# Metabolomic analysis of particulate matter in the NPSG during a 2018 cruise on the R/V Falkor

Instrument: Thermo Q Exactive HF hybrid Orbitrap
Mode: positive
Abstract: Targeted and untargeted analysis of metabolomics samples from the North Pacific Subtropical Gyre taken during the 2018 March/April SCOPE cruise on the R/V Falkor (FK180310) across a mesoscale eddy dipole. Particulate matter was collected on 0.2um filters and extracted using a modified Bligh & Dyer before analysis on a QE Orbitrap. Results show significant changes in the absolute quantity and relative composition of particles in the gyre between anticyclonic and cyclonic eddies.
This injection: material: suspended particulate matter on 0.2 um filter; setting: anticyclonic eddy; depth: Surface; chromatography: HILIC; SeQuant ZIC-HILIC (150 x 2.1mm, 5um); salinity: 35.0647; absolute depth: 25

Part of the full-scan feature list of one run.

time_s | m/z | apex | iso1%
75 | 231.123 | 6.2e4 | -
75 | 293.136 | 4.8e4 | -
75 | 383.400 | 4.8e4 | -
75 | 318.028 | 4.7e4 | -
77 | 142.123 | 4.5e4 | -
78 | 73.077 | 1.6e5 | -
78 | 85.077 | 9.6e4 | -
78 | 113.071 | 6.6e4 | -
78 | 103.087 | 6.4e4 | -
78 | 87.056 | 6.3e4 | -
80 | 464.286 | 6.6e4 | -
80 | 83.050 | 5.2e4 | -
80 | 323.147 | 4.9e4 | -
81 | 217.007 | 9.5e4 | -
81 | 167.143 | 7.0e4 | -
81 | 367.173 | 5.9e4 | -
81 | 250.129 | 5.8e4 | -
81 | 221.117 | 5.1e4 | -
81 | 192.138 | 4.9e4 | -
82 | 266.160 | 6.6e4 | -
82 | 216.123 | 5.6e4 | -
82 | 137.107 | 5.4e4 | -
82 | 164.107 | 5.3e4 | -
82 | 243.207 | 5.1e4 | -
82 | 140.143 | 5.0e4 | -
83 | 341.104 | 3.0e5 | -
83 | 350.181 | 6.7e4 | -
83 | 292.139 | 5.9e4 | -
83 | 478.302 | 5.5e4 | -
83 | 398.872 | 5.0e4 | -
84 | 280.263 | 6.8e4 | -
84 | 335.190 | 6.1e4 | -
84 | 321.211 | 6.0e4 | -
84 | 299.185 | 5.5e4 | -
84 | 87.056 | 5.2e4 | -
84 | 385.221 | 5.0e4 | -
84 | 290.269 | 4.9e4 | -
85 | 203.184 | 4.8e4 | -
87 | 388.269 | 5.6e4 | -
89 | 351.221 | 4.8e4 | -
89 | 198.113 | 5.3e4 | -
89 | 284.149 | 5.2e4 | -
90 | 105.045 | 5.3e4 | -
90 | 318.155 | 4.7e4 | -
92 | 240.123 | 6.0e4 | -
92 | 128.107 | 4.4e4 | -
93 | 348.202 | 3.5e5 | -
93 | 432.238 | 1.1e5 | -
93 | 330.264 | 6.6e4 | -
93 | 167.118 | 6.5e4 | -
93 | 111.067 | 4.8e4 | -
94 | 378.309 | 8.1e4 | -
95 | 415.212 | 6.8e4 | -
95 | 243.207 | 5.0e4 | -
95 | 143.082 | 4.8e4 | -
95 | 268.893 | 4.4e4 | -
95 | 83.086 | 4.2e4 | -
98 | 255.159 | 2.0e5 | -
98 | 272.186 | 1.3e5 | -
98 | 73.077 | 7.4e4 | -
98 | 151.148 | 6.7e4 | -
98 | 83.050 | 4.9e4 | -
99 | 228.196 | 3.2e5 | -
99 | 98.985 | 2.5e5 | -
99 | 211.109 | 1.4e5 | -
99 | 192.138 | 1.0e5 | -
99 | 140.011 | 1.0e5 | -
99 | 300.217 | 1.0e5 | -
99 | 160.097 | 5.8e4 | -
99 | 393.298 | 5.6e4 | -
99 | 103.087 | 5.0e4 | -
101 | 161.132 | 4.9e4 | -
101 | 272.169 | 8.3e4 | -
101 | 251.186 | 8.2e4 | -
101 | 183.138 | 7.5e4 | -
101 | 342.265 | 6.1e4 | -
102 | 239.164 | 9.5e4 | -
102 | 200.165 | 9.3e4 | -
102 | 149.060 | 9.1e4 | -
102 | 179.143 | 6.6e4 | -
102 | 243.159 | 6.0e4 | -
103 | 207.138 | 7.0e4 | -
103 | 84.081 | 5.1e4 | -
103 | 353.236 | 5.0e4 | -
103 | 142.123 | 4.8e4 | -
104 | 520.333 | 1.7e5 | -
104 | 274.201 | 1.4e5 | -
104 | 332.243 | 7.4e4 | -
104 | 564.359 | 7.1e4 | -
104 | 167.118 | 6.5e4 | -
104 | 357.190 | 6.5e4 | -
104 | 184.105 | 5.5e4 | -
104 | 97.040 | 5.0e4 | -
104 | 351.221 | 5.0e4 | -
105 | 476.307 | 3.2e5 | 24
105 | 295.190 | 6.9e4 | -
105 | 221.154 | 6.2e4 | -
105 | 292.139 | 5.2e4 | -
105 | 149.082 | 5.2e4 | -
106 | 418.244 | 1.3e5 | -
106 | 462.272 | 9.9e4 | -
106 | 217.191 | 8.5e4 | -
106 | 448.291 | 6.8e4 | -
106 | 243.207 | 6.6e4 | -
106 | 173.117 | 5.9e4 | -
106 | 96.958 | 5.8e4 | -
106 | 448.254 | 5.6e4 | -
106 | 306.227 | 5.6e4 | -
106 | 329.196 | 5.5e4 | -
107 | 348.238 | 1.6e5 | -
107 | 198.185 | 1.4e5 | -
107 | 292.212 | 1.0e5 | -
107 | 374.254 | 1.0e5 | -
107 | 281.174 | 5.9e4 | -
107 | 271.190 | 5.9e4 | -
107 | 202.107 | 5.7e4 | -
107 | 105.045 | 5.3e4 | -
107 | 309.168 | 5.1e4 | -
107 | 295.115 | 4.8e4 | -
108 | 99.092 | 2.5e5 | -
108 | 193.144 | 1.2e5 | -
108 | 371.228 | 7.8e4 | -
109 | 266.173 | 1.6e5 | -
109 | 289.248 | 1.2e5 | -
109 | 275.149 | 6.6e4 | -
111 | 190.032 | 2.8e5 | -
111 | 327.201 | 2.6e5 | -
111 | 207.059 | 1.3e5 | -
111 | 309.131 | 5.3e4 | -
112 | 191.031 | 1.2e5 | -
112 | 260.186 | 1.1e5 | -
112 | 336.238 | 9.4e4 | -
112 | 330.227 | 8.2e4 | -
112 | 126.092 | 7.5e4 | -
112 | 289.164 | 6.2e4 | -
112 | 119.090 | 5.7e4 | -
112 | 113.071 | 5.5e4 | -
112 | 335.190 | 5.4e4 | -
113 | 237.911 | 7.0e4 | -
113 | 265.143 | 6.3e4 | -
113 | 184.097 | 5.1e4 | -
113 | 124.112 | 6.1e4 | -
113 | 98.097 | 5.9e4 | -
113 | 80.948 | 5.9e4 | -
114 | 157.086 | 1.6e5 | -
114 | 385.110 | 1.3e5 | -
114 | 566.428 | 7.0e4 | -
114 | 363.221 | 6.7e4 | -
114 | 128.107 | 6.1e4 | -
114 | 82.053 | 4.7e4 | -
115 | 453.344 | 1.8e5 | -
115 | 212.164 | 1.5e5 | -
115 | 230.175 | 1.4e5 | -
115 | 358.260 | 9.4e4 | -
115 | 300.181 | 8.9e4 | -
115 | 127.112 | 5.4e4 | -
115 | 83.050 | 5.3e4 | -
116 | 302.196 | 2.0e5 | -
116 | 192.160 | 1.6e5 | -
116 | 259.154 | 4.6e4 | -
117 | 397.912 | 1.9e5 | -
117 | 399.911 | 1.7e5 | -
117 | 261.133 | 1.1e5 | -
117 | 147.931 | 7.7e4 | -
118 | 410.275 | 7.5e4 | -
118 | 149.931 | 6.9e4 | -
119 | 340.260 | 1.3e5 | -
119 | 173.117 | 6.5e4 | -
121 | 117.103 | 1.7e5 | -
121 | 160.133 | 1.2e5 | -
121 | 339.244 | 1.0e5 | -
121 | 464.286 | 6.6e4 | -
121 | 355.174 | 6.1e4 | -
121 | 143.107 | 6.0e4 | -
121 | 169.050 | 5.7e4 | -
122 | 212.149 | 3.7e5 | -
122 | 217.106 | 2.0e5 | -
122 | 152.107 | 1.8e5 | -
122 | 392.264 | 1.3e5 | -
122 | 390.212 | 8.9e4 | -
122 | 133.086 | 8.5e4 | -
122 | 315.143 | 6.3e4 | -
122 | 321.211 | 6.0e4 | -
123 | 186.113 | 3.4e5 | -
123 | 141.091 | 3.2e5 | -
123 | 198.149 | 3.1e5 | -
123 | 210.160 | 2.6e5 | -
123 | 226.144 | 2.4e5 | -
123 | 286.128 | 2.3e5 | -
123 | 260.149 | 2.0e5 | -
123 | 218.139 | 1.8e5 | -
123 | 216.159 | 1.8e5 | -
123 | 156.102 | 1.6e5 | -
123 | 185.117 | 1.6e5 | -
123 | 308.207 | 1.5e5 | -
123 | 242.139 | 1.5e5 | -
123 | 135.080 | 1.4e5 | -
123 | 214.144 | 1.2e5 | -
123 | 225.123 | 1.2e5 | -
123 | 288.217 | 8.5e4 | -
